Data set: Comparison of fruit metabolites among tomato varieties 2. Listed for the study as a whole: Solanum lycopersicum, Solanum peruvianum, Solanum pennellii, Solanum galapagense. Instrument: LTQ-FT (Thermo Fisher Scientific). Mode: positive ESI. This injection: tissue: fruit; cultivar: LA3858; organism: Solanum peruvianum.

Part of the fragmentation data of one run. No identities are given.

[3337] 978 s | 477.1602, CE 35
ProductMz  Intensity
178.1668  0.09
179.0000  0.14
243.2038  0.05
314.2209  0.38
315.2228  1.00
327.8372  0.05
329.9728  0.08
346.0371  0.15
348.1492  0.08
387.3633  0.05
395.9632  0.09
451.6836  0.05
459.1016  0.33
468.3177  0.08

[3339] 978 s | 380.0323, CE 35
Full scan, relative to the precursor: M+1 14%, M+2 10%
ProductMz  Intensity
311.9322  1.00

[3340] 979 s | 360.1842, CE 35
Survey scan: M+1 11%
ProductMz  Intensity
185.2373  0.05
203.0837  0.04
221.2142  0.05
306.0944  0.13
324.1564  0.16
342.0769  1.00

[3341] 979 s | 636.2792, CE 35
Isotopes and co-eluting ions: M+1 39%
ProductMz  Intensity
283.1791  0.07
618.2264  1.00

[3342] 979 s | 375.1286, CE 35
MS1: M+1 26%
ProductMz  Intensity
164.0876  0.19
210.2289  0.28
211.1404  0.09
213.0906  0.29
216.2457  0.08
238.2261  0.28
279.2118  0.09
308.1107  1.00
329.2629  0.10
339.0037  0.14
347.2886  0.11
357.3020  0.19
358.3161  0.30
366.2066  0.14

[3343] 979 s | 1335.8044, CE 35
ProductMz  Intensity
1250.1277  0.87
1263.6887  0.70
1275.2023  0.47
1279.5444  0.60
1285.3298  0.90
1288.8241  0.51
1291.2943  0.68
1291.8948  0.65
1295.6512  0.60
1297.5518  0.63
1298.5912  0.59
1308.5298  0.65
1311.7407  1.00
1317.7803  0.66

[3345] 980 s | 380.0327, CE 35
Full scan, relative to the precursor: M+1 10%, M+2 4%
ProductMz  Intensity
311.8931  1.00

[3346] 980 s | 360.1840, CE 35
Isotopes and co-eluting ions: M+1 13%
ProductMz  Intensity
185.2113  0.05
306.1127  0.13
324.1493  0.16
342.1248  1.00

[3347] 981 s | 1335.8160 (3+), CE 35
ProductMz  Intensity
1212.1503  0.31
1255.9335  0.45
1261.8860  0.28
1280.0178  0.34
1281.2939  0.44
1285.4790  0.49
1291.5691  0.90
1308.5966  0.46
1310.7793  0.49
1312.4622  0.49
1314.5061  1.00
1318.0085  0.43
1633.9452  0.29
1818.0751  0.27

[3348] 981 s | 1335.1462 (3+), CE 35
ProductMz  Intensity
838.1518  0.54
1070.1609  0.35
1154.9780  0.53
1164.7582  0.67
1233.0254  0.39
1268.4263  0.36
1276.1642  0.72
1311.1074  0.79
1314.6531  0.52
1380.2477  0.38
1605.1652  0.31
1695.3506  0.41
1752.2634  0.55
1878.5221  1.00

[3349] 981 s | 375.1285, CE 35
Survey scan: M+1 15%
ProductMz  Intensity
164.1170  0.28
189.2081  0.39
210.2596  0.31
211.1437  0.40
213.2726  0.45
238.1285  0.21
239.1451  0.16
300.2131  0.14
308.0972  1.00
326.7834  0.34
327.9247  0.13
339.1614  0.21
357.2776  0.91
358.2087  0.31

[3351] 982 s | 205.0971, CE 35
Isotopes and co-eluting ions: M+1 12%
ProductMz  Intensity
188.0557  1.00
